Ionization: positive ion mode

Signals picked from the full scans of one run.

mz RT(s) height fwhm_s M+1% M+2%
485.232 408 6.2e3 3 - -
534.390 408 5.5e3 4 28 -
536.371 408 1.2e4 4 - -
512.307 408 7.7e3 3 - -
560.381 408 5.4e3 5 33 -
372.284 408 4.7e3 2 - -
528.277 408 3.8e3 3 - -
394.272 408 1.9e4 3 23 -
502.374 408 1.5e4 4 27 -
255.945 408 7.8e3 23 - -
507.329 409 1.3e4 5 - -
226.157 409 3.9e3 3 - -
125.087 409 6.4e3 6 - -
441.323 409 3.4e3 3 - -
231.907 409 3.2e3 6 - -
463.301 409 1.3e4 4 - -
458.346 409 7.7e3 4 27 -
272.936 409 4.5e3 5 - -
437.196 409 3.5e3 6 - -
229.139 410 4.7e3 7 - -
232.927 410 4.3e3 15 - -
419.276 410 1.3e4 4 24 -
375.251 410 9.0e3 5 21 -
239.966 410 5.5e3 21 - -
301.075 410 4.1e3 22 21 -
115.963 410 8.1e3 65 - -
255.942 410 6.5e3 3 - -
245.635 410 6.8e3 3 27 -
360.362 411 1.6e4 3 27 -
474.298 411 7.2e3 3 24 -
454.325 411 4.7e3 3 - -
516.356 411 4.4e3 3 - -
399.251 411 3.3e3 4 - -
346.270 411 4.8e3 3 - -
428.746 412 1.8e4 2 13 -
761.589 412 6.2e3 18 - -
324.289 412 5.1e3 3 23 -
574.387 412 4.6e3 3 32 -
391.281 412 4.9e3 3 36 -
722.517 412 4.4e3 3 45 25
428.851 412 3.5e3 2 - -
354.282 412 3.8e3 22 - -
566.277 413 4.1e3 3 40 -
526.287 413 4.1e3 2 - -
520.271 413 1.6e4 3 23 -
477.228 413 1.1e4 3 - -
479.258 413 4.8e3 3 - -
482.551 413 4.7e3 2 - -
330.246 413 9.7e3 3 24 -
427.308 414 4.8e3 6 - -
608.323 415 7.1e3 3 33 -
323.639 415 4.2e3 3 - -
82.017 415 3.7e3 7 - -
524.607 415 3.5e3 2 - -
290.669 415 3.4e3 4 - -
185.115 415 6.5e3 17 - -
239.966 415 5.1e3 9 - -
399.769 415 4.7e3 32 - -
229.142 416 4.8e3 2 - -
312.362 416 7.6e3 3 24 -
450.290 416 4.6e3 14 - -
413.268 417 5.2e3 20 - -
400.378 417 5.5e3 3 32 -
117.959 417 3.8e3 62 - -
478.328 418 1.1e4 4 23 -
225.911 418 1.0e4 30 17 -
272.933 418 3.9e3 2 - -
309.203 418 1.2e4 3 19 -
471.331 418 3.7e3 8 - -
627.533 418 6.1e3 33 46 -
229.139 418 5.2e3 3 - -
526.309 419 6.0e3 3 - -
337.104 419 4.2e3 29 - -
297.240 419 4.0e3 5 - -
508.340 419 1.0e4 3 26 -
367.320 419 5.5e3 4 - -
644.491 420 4.0e3 4 - -
387.205 420 8.1e3 3 - -
516.355 420 3.6e3 3 - -
82.014 420 3.3e3 8 - -
480.404 420 2.6e4 4 29 -
285.241 420 1.5e4 3 - -
441.189 420 9.9e3 3 21 -
425.426 420 7.7e3 2 - -
191.616 420 3.4e3 3 - -
198.940 421 1.3e4 1 - -
280.097 421 7.8e3 2 - -
338.342 421 7.5e3 3 - -
808.581 421 1.9e4 2 37 -
572.368 421 1.6e4 2 - -
780.550 421 1.6e4 3 39 -
550.387 421 1.3e4 3 27 -
448.290 421 1.1e4 2 - -
411.762 421 6.9e3 2 - -
403.234 421 4.5e3 3 - -
794.583 421 3.9e3 3 - -
329.158 421 3.5e3 2 - -
566.277 421 2.6e4 3 - -
810.596 421 1.6e4 3 38 -
529.256 421 1.0e4 3 50 -
588.259 421 8.2e3 3 - -
302.615 421 8.1e3 4 31 -
806.566 421 6.8e3 3 40 -
867.538 421 5.2e3 2 51 -
620.194 421 4.9e3 3 - -
600.468 421 4.6e3 3 - -
579.268 421 4.5e3 4 - -
605.249 421 4.4e3 4 - -
311.612 421 3.6e3 3 - -
769.920 421 3.5e3 2 74 -
832.579 421 3.5e3 3 - -
754.537 421 3.4e3 3 - -
518.255 422 2.0e4 4 - -
273.166 422 1.7e4 4 - -
500.244 422 1.3e4 4 - -
520.774 422 1.2e4 3 18 -
493.811 422 1.1e4 3 22 -
760.931 422 1.0e4 3 81 -
512.282 422 1.0e4 3 64 -
583.266 422 8.7e3 4 22 -
940.530 422 4.9e3 3 46 -
495.239 422 4.9e3 4 - -
958.541 422 4.8e3 2 52 -
367.178 422 4.3e3 4 - -
752.939 422 4.1e3 2 82 -
503.292 422 3.8e3 3 - -
542.259 422 3.4e3 2 - -
464.536 422 2.0e4 3 - -
985.610 422 1.6e4 2 54 24
290.138 422 9.8e3 4 - -
421.270 422 9.4e3 3 26 -
459.218 422 5.5e3 4 - -
705.580 422 4.2e3 9 35 -
443.252 422 4.2e3 4 - -
270.625 422 4.7e3 2 - -
746.578 422 5.0e3 5 - -
514.332 423 1.5e4 3 65 -
781.953 423 5.3e3 3 88 -
370.367 423 5.1e3 2 32 -
556.447 423 4.6e3 4 - -
546.778 423 2.3e4 2 - -
526.023 423 2.0e4 3 - -
646.278 423 1.7e4 3 51 17
530.377 423 1.1e4 3 - -
184.072 423 9.1e3 4 - -
541.293 423 9.1e3 3 51 -
531.307 423 8.5e3 3 62 -
273.670 423 7.9e3 3 - -
500.798 423 4.1e3 3 - -
794.994 423 3.4e3 2 90 -
631.329 423 2.6e4 3 24 -
323.639 423 1.3e4 4 30 -
281.837 423 1.0e4 2 - -
291.170 423 8.0e3 4 - -
311.163 423 5.9e3 3 - -
315.653 423 5.5e3 3 - -
535.859 423 5.3e3 3 35 -
177.956 423 4.2e3 6 - -
805.024 423 3.8e3 2 84 -
294.687 423 3.6e3 3 59 -
546.899 423 3.3e3 2 - -
282.673 424 1.6e4 4 30 -
625.312 424 1.2e4 3 - -
294.189 424 7.3e3 3 - -
554.333 424 5.4e3 3 68 -
512.419 424 5.3e3 3 32 -
552.329 424 5.1e3 3 54 -
735.417 424 1.2e4 3 43 13
442.388 424 8.9e3 3 25 -
592.347 424 7.4e3 3 42 -
614.337 424 6.7e3 4 33 -
626.304 424 6.3e3 3 22 25
303.193 424 6.3e3 3 41 -
332.628 424 5.7e3 3 - -
535.355 424 4.6e3 3 41 -
290.669 424 2.5e4 2 - -
467.300 424 5.1e3 4 - -
600.403 424 4.9e3 3 36 -
221.117 424 3.6e3 3 - -
630.300 425 3.6e3 4 - -
355.283 425 7.0e3 3 - -
695.408 425 3.5e3 3 46 -
468.390 425 5.8e3 3 27 -
473.346 426 3.8e3 3 - -
235.206 426 3.6e3 3 - -
184.003 426 4.7e3 13 - -
429.320 426 4.6e3 4 - -
255.945 426 3.9e3 9 - -
427.306 427 4.3e3 5 - -
478.327 427 3.6e3 8 - -
167.987 427 3.5e3 58 - -
143.995 427 6.1e3 5 - -
603.534 427 5.8e3 24 - -
472.366 427 3.8e3 3 - -
337.101 427 3.4e3 3 - -
341.265 427 8.4e3 2 - -
297.239 427 5.4e3 3 20 -
239.966 427 3.3e3 10 - -
273.646 428 1.7e4 3 27 -
367.320 428 1.3e4 3 28 -
